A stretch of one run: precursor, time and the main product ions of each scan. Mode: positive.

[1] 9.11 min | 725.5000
(725.5042 100) (723.1418 34) (723.4849 31) (722.8077 28) (723.4033 17) (722.4584 11)
(621.3272 9) (599.4347 9) (723.8163 9) (593.3337 8) (722.1282 6) (600.4395 6)
(622.3329 4) (438.2923 3)

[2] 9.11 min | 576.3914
(576.3919 100) (573.3866 28) (574.3810 17) (574.4197 12) (233.0782 10) (337.1027 10)
(261.1148 8) (573.5026 7) (574.4694 7) (327.2220 6) (443.3112 6) (264.2709 5)
(95.0869 5) (317.1737 5)

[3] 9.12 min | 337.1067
(337.1070 100) (335.1856 16)

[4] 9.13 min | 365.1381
(365.1382 100) (90.9770 15) (243.1005 8) (158.9658 8) (363.3745 5) (300.8858 5)
(349.2056 3) (226.9533 3)

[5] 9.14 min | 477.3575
(477.3591 100) (475.4140 16) (462.4128 15) (475.3345 13) (475.3808 11) (474.3578 5)

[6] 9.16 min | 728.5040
(728.5038 100) (725.8373 33) (725.5013 30) (726.1742 27) (726.5052 11) (726.8409 5)
(724.9753 3) (599.4315 3) (725.7463 2) (725.9812 1) (505.3462 1) (447.2933 1)
(337.1110 1) (117.0910 1)

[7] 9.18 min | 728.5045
(728.5030 100) (725.8354 26) (725.5037 25) (726.1710 16) (726.5057 10) (726.8426 3)
(724.9767 2) (599.4359 2) (117.0926 1) (600.4413 1) (726.7902 1) (175.1368 1)
(725.9775 1) (233.1757 1)

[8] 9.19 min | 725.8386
(725.8384 100) (723.3975 22) (723.5039 13) (599.4298 12) (447.2999 7) (117.0910 6)
(722.5029 5) (409.2699 4) (621.3322 4) (722.5550 4) (505.3325 4) (389.2539 4)
(186.1278 4) (438.2876 4)

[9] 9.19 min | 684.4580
(684.4567 100) (680.9489 17) (681.5305 17) (367.1428 16) (681.4874 15) (681.4518 13)
(365.1387 11) (682.5098 11) (366.1454 8) (338.1101 7) (681.9525 7) (661.9590 7)
(664.4396 6) (682.4429 5)

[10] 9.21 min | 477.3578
(477.3569 100) (462.4080 13) (463.4174 6) (475.3272 4) (475.4174 4) (307.1093 2)

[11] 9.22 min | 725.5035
(725.5013 100) (337.1069 25) (723.4009 13) (723.4990 11) (447.3006 7) (505.3345 5)
(338.1078 5) (563.3777 4) (117.0918 4) (621.4178 3) (722.4793 3) (409.2736 3)
(175.1358 3) (186.1260 3)

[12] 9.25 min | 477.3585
(477.3583 100) (462.4144 19) (362.1977 5) (463.4083 3) (475.3094 3) (475.4120 3)
(475.3480 3) (249.0691 2) (474.3434 2) (305.1339 2) (306.1331 2) (361.1924 2)
(475.8168 1)

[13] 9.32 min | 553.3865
(553.3864 100) (551.3768 11) (551.4379 11) (551.3338 9) (170.1542 8) (550.6296 8)
(551.6303 7) (550.3924 5) (550.4548 5) (95.0849 5) (184.1727 5)

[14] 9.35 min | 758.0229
(758.0251 100) (755.5646 10) (756.5179 3) (754.5117 3) (117.0927 2) (337.1061 2)
(445.2397 1) (226.9503 1) (457.3127 1) (737.1494 1) (729.0013 1) (505.3333 1)
(563.3853 1) (755.9969 1)

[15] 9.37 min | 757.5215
(757.5228 100) (755.5670 7) (754.5562 2) (754.5132 1) (457.3140 1) (445.2392 1)
(117.0907 1) (447.2996 1) (737.4738 1) (621.4219 1) (737.1547 1) (389.2484 1)

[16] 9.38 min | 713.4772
(713.4767 100) (711.5400 31) (710.5183 9) (262.2542 8) (413.2861 5) (710.4320 4)
(380.2511 3) (414.2935 3) (709.5263 3) (525.3571 3) (117.0909 3) (516.4847 3)
(580.4508 3) (263.2600 3)

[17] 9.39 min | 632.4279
(632.4352 100) (629.4135 47) (629.4976 40) (629.7403 34) (630.0779 33) (630.4235 27)
(226.9531 26) (477.3569 24) (630.5016 20) (158.9647 17) (630.9158 11) (349.1673 9)
(221.1187 6) (629.9134 6)

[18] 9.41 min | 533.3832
(533.3845 100) (531.3865 12) (530.3671 1) (249.1171 1) (223.1310 1) (530.4963 1)
(337.1030 1) (158.9642 1)

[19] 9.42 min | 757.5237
(757.5236 100) (755.5674 3) (457.3140 1) (754.5585 1) (117.0916 1) (563.3732 1)
(447.2931 1) (621.4256 1) (679.4666 1) (175.1347 1) (389.2500 1) (505.3374 1)

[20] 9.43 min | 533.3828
(533.3846 100) (531.3871 8) (249.1133 1) (90.9758 1) (531.2972 1) (514.4083 1)

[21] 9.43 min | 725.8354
(725.8356 100) (722.4858 8) (723.4912 5) (722.8072 4) (724.1214 3) (722.1379 3)
(467.3130 2) (723.1404 2) (657.4417 2) (380.2489 2) (496.3394 2) (447.2974 2)
(409.2707 1) (401.2287 1)

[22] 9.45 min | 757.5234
(757.5239 100) (755.5664 3) (457.3149 2) (754.5499 1) (389.2521 1) (505.3406 1)
(447.2969 1) (755.4876 1) (117.0915 1) (157.1055 1) (621.4244 1) (563.3771 1)
(458.3178 1)

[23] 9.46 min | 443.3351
(443.3374 100) (315.0996 8) (440.5099 7) (259.0364 5) (343.1687 5) (441.3269 5)
(333.1001 5) (389.1735 4) (95.0860 4) (179.0696 4)

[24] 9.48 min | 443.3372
(443.3362 100) (441.3208 5) (333.1068 5) (315.0957 4) (259.0415 4) (389.1705 3)
(95.0858 3) (440.4045 3) (440.5054 3)

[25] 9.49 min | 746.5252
(725.8375 100) (743.5043 96) (725.5010 96) (742.9987 71) (726.1692 59) (744.4920 40)
(726.5055 35) (744.0039 32) (746.5214 28) (117.0918 24) (744.8441 22) (744.1609 17)
(389.2528 13) (742.4944 12)

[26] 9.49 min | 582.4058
(582.4077 100) (580.4056 15) (580.4545 13) (580.0424 9) (579.4365 8) (579.3985 8)
(262.2536 6) (348.8972 5) (330.8863 5) (267.1608 5) (240.9196 4) (579.8966 4)
(579.4901 4) (580.7032 3)

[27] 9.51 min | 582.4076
(582.4064 100) (580.4149 15) (579.4234 13) (580.0463 8) (580.9072 7) (262.2547 6)
(580.5082 5) (267.1585 5) (579.4860 5) (240.9187 4) (330.8893 4) (337.1103 3)
(376.8967 3) (308.9075 3)

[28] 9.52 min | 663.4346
(663.4440 100) (661.4573 97) (369.2690 10) (660.4788 9) (639.4138 8) (660.9356 6)
(592.4974 6) (337.1076 5) (646.4248 5) (640.0943 5) (645.4954 4) (661.6757 4)
(403.2424 4) (226.9512 4)

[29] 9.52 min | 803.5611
(803.5606 100) (800.5440 20) (801.0428 18) (801.5464 14) (801.5941 11) (365.1419 6)
(800.8608 6) (799.5945 6) (800.1896 6) (736.5396 5) (501.3467 5) (802.0411 5)
(737.5182 4) (801.1945 4)

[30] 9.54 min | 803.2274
(803.2269 100) (800.5375 14) (801.5530 11) (800.5948 9) (799.5895 9) (801.0453 6)
(501.3355 5) (365.1394 5) (467.3061 3) (502.3514 3) (737.5248 3) (554.8700 3)
(467.8182 3) (583.3931 3)

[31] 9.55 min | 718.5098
(715.5287 100) (715.4796 99) (716.7914 59) (409.2708 53) (716.5128 46) (438.2882 38)
(389.2529 35) (467.3087 33) (574.5217 32) (380.2467 30) (496.3354 27) (525.3587 26)
(679.4727 23) (496.8377 21)

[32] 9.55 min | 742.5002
(742.4982 100) (739.5700 39) (740.5734 26) (717.8139 14) (740.5172 8) (717.4761 7)
(718.1459 7) (725.5099 6) (337.1086 6) (725.8372 5) (740.9887 4) (740.4575 3)
(718.4802 3) (117.0917 3)

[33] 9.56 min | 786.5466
(786.5453 100) (783.5978 7) (784.6050 3) (783.5392 3) (337.1071 3) (784.5435 2)
(783.8760 1) (505.3380 1) (717.5126 1) (563.3738 1) (365.1407 1) (175.1335 1)
(117.0909 1) (471.3116 1)

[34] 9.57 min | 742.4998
(742.5002 100) (739.5720 37) (740.5770 22) (739.5115 16) (725.5050 9) (717.8077 8)
(717.4786 8) (718.1523 7) (260.2373 6) (718.4908 4) (738.5404 4) (725.2364 3)
(725.8307 3) (740.0032 3)

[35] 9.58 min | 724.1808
(722.4756 100) (721.4855 85) (722.1317 71) (721.7974 65) (703.1450 59) (438.2931 55)
(496.3339 49) (525.3585 47) (409.2693 42) (720.5070 35) (389.2557 33) (447.2976 33)
(679.4628 33) (467.3160 31)

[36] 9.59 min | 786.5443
(786.5450 100) (783.5983 3) (784.6026 2) (783.5472 2) (337.1061 1) (784.5452 1)
(365.1406 1) (471.3125 1) (447.2946 1) (783.8801 1) (505.3428 1) (717.5013 1)
(389.2542 1) (621.4199 1)

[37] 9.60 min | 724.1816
(722.1350 100) (721.7994 96) (721.4741 91) (722.4669 68) (720.5189 39) (702.8033 35)
(525.3596 31) (438.2899 29) (722.5344 26) (703.1321 24) (467.3091 24) (703.4722 24)
(720.4725 23) (505.3375 22)

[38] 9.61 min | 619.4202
(617.4443 100) (617.4736 98) (540.0065 57) (333.1675 51) (335.2215 30) (335.1852 27)
(477.9922 24) (616.4337 24) (558.0162 17) (475.9956 15) (334.1734 12) (616.5230 10)
(331.9539 10) (195.0651 8)

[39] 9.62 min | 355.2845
(355.2832 100) (90.9774 11)

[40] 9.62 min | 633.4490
(633.4493 100) (211.0952 30) (226.9529 12) (631.4241 12) (445.3437 9) (158.9650 7)
(630.4164 4) (630.5004 4) (446.3468 3) (212.0987 3) (463.3595 3) (630.7417 2)
(90.9770 2) (631.9118 2)

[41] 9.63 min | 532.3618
(532.3630 100) (530.3578 13) (529.3820 12) (275.1647 11) (261.1502 10)

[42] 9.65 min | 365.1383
(365.1396 100) (90.9765 31) (158.9655 21) (243.0998 7) (226.9514 6) (363.3791 5)
(184.8869 3) (363.2213 3)

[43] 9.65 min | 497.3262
(497.3266 100) (226.9520 28) (158.9657 26) (494.5645 23) (90.9770 15) (495.5779 7)
(495.4034 6) (477.4347 6) (476.4318 5) (494.4522 4) (494.4012 4) (495.3033 3)

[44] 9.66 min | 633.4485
(633.4512 100) (211.0956 26) (226.9539 12) (445.3482 10) (631.4413 8) (158.9649 7)
(630.4942 4) (212.0984 4) (446.3484 4) (463.3514 3) (630.4547 2) (90.9769 2)
(631.6510 2) (631.9202 1)

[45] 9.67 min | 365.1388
(365.1386 100) (90.9762 32) (158.9654 24) (226.9534 14) (243.1017 6)

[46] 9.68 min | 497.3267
(497.3277 100) (158.9648 21) (494.5666 13) (90.9772 12) (226.9530 11) (495.5675 8)
(476.4268 5) (494.4317 5) (477.4373 5) (495.4017 3) (495.4349 3)

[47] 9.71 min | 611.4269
(611.4288 100) (608.4196 11) (609.3972 10) (423.3680 6) (608.4813 6) (609.4822 6)
(609.4446 5) (608.1657 5) (424.3701 4) (609.8940 4) (609.6521 3) (607.8999 2)
(357.2018 2) (609.3268 2)

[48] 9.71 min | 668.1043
(668.1060 100) (665.4744 55) (666.4636 48) (665.9643 48) (666.2130 44) (664.4476 30)
(369.2680 19) (664.5215 18) (644.1010 17) (226.9540 16) (644.4367 14) (604.5305 13)
(601.4374 12) (158.9636 10)

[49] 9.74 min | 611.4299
(611.4281 100) (608.4338 9) (609.4277 5) (609.5096 5) (608.1656 4) (607.9141 4)
(608.6641 3) (359.2196 3) (608.3381 3) (423.3655 2) (441.3212 2) (337.1085 2)
(331.1489 2)

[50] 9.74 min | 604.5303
(604.5309 100) (602.4163 8) (601.4176 8) (324.2064 7) (317.1728 5) (319.1900 5)
(602.4932 3) (365.1357 2) (319.1494 2) (602.9238 2) (226.9548 2) (321.1725 1)
(233.1157 1) (473.3120 1)

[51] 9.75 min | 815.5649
(815.5657 100) (813.5923 2) (634.5816 1) (505.3377 1) (812.5648 1) (447.2945 1)
(117.0918 1) (737.5018 1) (621.4231 1) (505.3876 1) (337.1061 1) (175.1333 1)
(389.2525 1) (157.1221 1)

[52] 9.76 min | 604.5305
(604.5304 100) (601.4208 12) (602.4226 8) (319.1883 5) (324.2058 5) (317.1750 4)
(318.1763 2) (325.2099 2) (267.1324 2) (602.5237 1) (158.9648 1) (233.1173 1)
(365.1360 1)

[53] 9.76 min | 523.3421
(523.3410 100) (521.4110 11) (184.8914 8) (252.8770 8) (235.1344 7) (521.4549 7)
(520.4066 6) (520.4529 5) (521.3052 5)

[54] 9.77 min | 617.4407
(617.4421 100) (615.4203 26) (333.1688 25) (614.7516 9) (615.0817 7) (540.0063 7)
(331.1502 6) (615.9370 5) (614.4188 4) (334.1753 3) (614.4830 3) (335.2232 3)
(332.1622 3) (558.0256 3)

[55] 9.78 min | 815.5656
(815.5659 100) (337.1071 1) (813.5926 1) (447.2928 1) (634.5815 1) (389.2555 1)
(737.5074 1) (563.3799 1) (117.0924 1) (505.3376 1) (186.1250 1) (795.5487 1)
(621.4278 1) (652.5922 1)

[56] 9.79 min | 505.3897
(505.3890 100) (488.4295 8) (503.3513 7) (503.4055 6) (184.8893 6) (503.5383 4)

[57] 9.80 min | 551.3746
(551.3753 100) (142.9396 13) (549.4108 12) (170.1553 3) (548.4145 3) (549.4617 3)
(548.4997 3) (448.3103 2) (389.2518 2) (337.1038 2) (415.3187 2)

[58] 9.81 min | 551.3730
(551.3745 100) (142.9396 17) (548.3967 6) (549.4177 5) (548.4420 4) (549.4821 2)

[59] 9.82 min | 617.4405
(617.4409 100) (615.4247 19) (615.0771 12) (333.1699 10) (614.7465 10) (331.1536 5)
(615.9294 4) (615.7535 3) (334.1715 3) (540.0021 2) (614.4397 2) (477.9890 2)
(164.9199 2) (614.5122 2)

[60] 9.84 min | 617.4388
(617.4405 100) (615.4254 27) (333.1696 16) (614.7507 8) (331.1539 7) (615.0823 5)
(334.1733 5) (614.4510 4) (164.9225 3) (615.7435 3) (615.5869 3) (540.0041 2)
(359.2122 2) (614.4041 2)

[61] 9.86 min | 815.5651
(815.5652 100) (447.2948 1) (679.4609 1) (813.5654 1) (505.3381 1) (563.3792 1)
(621.4188 1) (389.2512 1)

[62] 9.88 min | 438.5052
(438.5074 100) (436.3958 13) (436.2761 3) (173.0220 3)

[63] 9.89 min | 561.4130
(561.4141 100) (559.3969 8) (559.5186 4) (558.4286 3) (90.9770 2) (240.9234 2)
(158.9620 1) (275.1307 1) (330.8913 1) (302.1861 1) (249.1123 1) (184.8906 1)
(218.9178 1)

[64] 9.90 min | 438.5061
(438.5070 100) (436.3958 13) (173.0207 6)

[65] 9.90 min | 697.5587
(697.5606 100) (695.5429 33) (629.4199 7) (226.9504 6) (417.2245 5) (694.5125 5)
(626.4266 4) (321.2431 4) (397.2947 3) (694.5785 3) (158.9654 3) (414.3041 3)
(415.2115 3) (678.4603 3)

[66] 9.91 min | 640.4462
(640.4489 100) (637.4496 13) (637.5003 8) (638.4404 8) (638.4940 4) (637.9431 4)
(233.0802 3) (637.1964 3) (619.4609 3) (357.1961 3) (469.3242 2) (343.2272 2)
(636.9458 2) (603.4393 2)

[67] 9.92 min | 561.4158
(561.4152 100) (559.4050 8) (559.5253 6) (275.1292 4) (558.4181 2) (280.2627 2)
(226.9548 2) (158.9683 2) (249.1120 1) (277.1397 1) (279.1602 1) (303.1905 1)
(308.9104 1) (558.4694 1)

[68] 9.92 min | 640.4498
(640.4491 100) (637.4446 12) (638.4507 9) (637.9478 8) (638.4919 8) (637.5007 7)
(638.7589 4) (637.1840 3) (411.3598 3) (619.4609 3) (638.9444 3) (390.8573 3)
(226.9561 3) (636.9482 2)

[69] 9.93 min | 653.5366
(337.1069 100) (653.5342 45) (651.5198 19) (338.1092 18) (650.4830 6) (337.0424 2)
(226.9564 2) (401.2386 2) (233.0804 1) (158.9648 1)

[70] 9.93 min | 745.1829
(745.1860 100) (741.5868 32) (742.5930 22) (262.2557 20) (725.5013 19) (741.5012 17)
(742.5072 14) (741.8250 14) (743.5465 14) (725.8354 12) (742.1653 11) (742.0069 7)
(726.1718 7) (544.5189 5)

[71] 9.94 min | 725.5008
(725.5024 100) (722.5612 16) (723.5579 13) (722.4939 6) (722.1491 4) (657.4471 3)
(655.4954 3) (409.7730 2) (409.2712 2) (721.8291 2) (621.4141 2) (467.3169 2)
(525.3490 2) (679.4587 2)

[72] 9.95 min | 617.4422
(617.4431 100) (615.4285 20) (333.1670 13) (615.9319 7) (540.0070 6) (614.4409 5)
(477.9965 4) (334.1735 4) (614.3936 3) (614.5045 3) (158.9659 3) (164.9247 3)
(331.1530 2) (615.5849 2)

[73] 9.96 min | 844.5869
(844.5870 100) (841.5821 6) (841.9230 5) (842.5916 4) (842.2579 3) (842.8313 2)
(815.5694 1) (175.1343 1) (389.2541 1) (563.3752 1) (842.9186 1) (842.5208 1)
(621.4228 1) (843.0753 1)

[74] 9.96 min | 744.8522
(744.8510 100) (262.2546 45) (741.5852 42) (741.8334 30) (741.4952 27) (742.5931 26)
(742.1609 18) (725.5062 13) (742.5020 12) (725.8420 11) (562.5226 9) (263.2578 9)
(726.1757 8) (544.5139 8)

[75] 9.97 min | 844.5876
(844.5872 100) (841.9216 3) (841.5930 3) (842.5867 2) (842.2562 2) (842.9280 1)
(621.4188 1) (447.2965 1) (117.0909 1) (505.3377 1) (175.1338 1) (531.4127 1)
(737.5016 1) (226.9528 1)

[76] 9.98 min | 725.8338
(725.8357 100) (722.5586 17) (723.5588 12) (409.2703 2) (723.7959 2) (722.1382 2)
(467.3123 2) (117.0923 2) (723.1418 1) (724.1212 1) (447.2958 1) (389.2570 1)
(226.9545 1) (679.4676 1)

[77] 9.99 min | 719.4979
(719.4976 100) (717.4944 34) (717.8007 9) (716.4821 9) (716.5913 7) (717.1389 7)
(538.5243 6) (716.7990 6) (226.9569 6) (717.9966 5) (467.3094 5) (370.2318 5)
(703.4796 5) (717.5931 5)

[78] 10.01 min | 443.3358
(443.3365 100) (389.1725 8) (440.5273 7) (441.3249 4) (179.0702 4) (315.0902 3)

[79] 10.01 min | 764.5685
(764.5672 100) (745.1837 10) (744.8505 9) (745.5186 7) (761.5178 6) (761.7708 4)
(762.0231 4) (741.8314 3) (762.2668 3) (762.5089 3) (741.4983 2) (226.9524 2)
(742.1616 2) (760.8249 2)

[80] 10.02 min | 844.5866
(844.5870 100) (841.9199 1) (841.5936 1) (842.5833 1) (842.2532 1) (563.3765 1)
(447.2925 1) (505.3357 1) (621.4213 1) (737.5042 1) (679.4657 1) (117.0915 1)

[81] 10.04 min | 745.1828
(745.1833 100) (262.2542 19) (741.8311 18) (742.1641 11) (741.4943 11) (742.5039 8)
(741.5873 7) (742.5851 6) (743.5136 5) (725.4965 5) (544.5103 4) (743.4703 3)
(725.8389 3) (743.5676 3)

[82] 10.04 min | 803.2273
(803.2253 100) (801.5394 6) (800.5395 3) (799.5327 3) (226.9557 2) (801.0507 2)
(737.5064 1) (438.2874 1) (409.2742 1) (745.1852 1) (800.1907 1) (799.6100 1)
(732.5145 1) (496.3328 1)

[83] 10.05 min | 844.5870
(844.5864 100) (841.5829 1) (841.9184 1) (447.2955 1) (505.3382 1) (563.3794 1)
(842.2534 1) (621.4161 1) (679.4624 1) (842.5837 1) (186.1266 1) (389.2553 1)
(117.0915 1)

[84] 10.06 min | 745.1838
(745.1824 100) (262.2545 13) (741.8284 12) (742.1616 10) (741.5020 6) (742.5001 5)
(743.5073 5) (741.5822 5) (743.5504 5) (544.5164 4) (742.8375 3) (725.5012 3)
(562.5211 3) (742.5863 2)

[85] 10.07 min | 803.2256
(803.2258 100) (801.5535 5) (800.5371 4) (799.5313 3) (438.2914 2) (467.3137 2)
(496.3337 2) (226.9494 2) (732.5197 1) (799.6025 1) (799.8591 1) (737.5111 1)
(800.1856 1) (496.8322 1)

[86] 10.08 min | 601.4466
(317.1742 100) (601.4465 31) (318.1771 20) (599.4205 5) (315.1573 5) (411.3600 3)
(599.7315 2) (319.1819 2) (319.2263 1) (226.9545 1) (316.1604 1) (598.4628 1)

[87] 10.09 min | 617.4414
(617.4421 100) (614.4099 50) (614.7453 31) (615.4293 28) (614.0694 21) (615.0823 17)
(164.9227 11) (540.0072 11) (317.1669 8) (359.2262 6) (216.9201 5) (558.0231 5)
(195.1005 5) (475.9959 4)

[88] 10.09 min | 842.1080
(525.3575 100) (337.1072 51) (526.3613 32) (839.5700 26) (737.5061 23) (563.3775 23)
(505.3356 20) (838.5674 20) (447.2918 19) (840.5834 19) (621.4250 18) (819.8834 18)
(679.4636 17) (175.1335 17)

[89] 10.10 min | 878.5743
(845.0881 100) (844.5893 99) (845.5889 63) (846.0922 20) (846.5946 7) (875.6514 6)
(875.5759 5) (874.6187 5) (875.1157 5) (876.5983 3) (876.6538 3) (844.9412 3)
(852.2620 2) (847.5513 2)

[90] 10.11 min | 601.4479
(317.1744 100) (601.4465 28) (318.1785 21) (411.3658 20) (412.3686 6) (315.1588 5)
(599.4299 3) (599.7357 3) (319.1820 3) (319.2265 2) (598.4776 1)

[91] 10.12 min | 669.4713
(669.4716 100) (666.4592 18) (666.2116 13) (666.5383 10) (666.5103 10) (667.5482 8)
(665.9666 7) (667.4984 6) (666.7211 6) (226.9529 5) (667.7736 5) (317.1718 4)
(667.4568 4) (667.9470 4)

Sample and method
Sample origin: Homo sapiens
MS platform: impact
Material: Urine
Method: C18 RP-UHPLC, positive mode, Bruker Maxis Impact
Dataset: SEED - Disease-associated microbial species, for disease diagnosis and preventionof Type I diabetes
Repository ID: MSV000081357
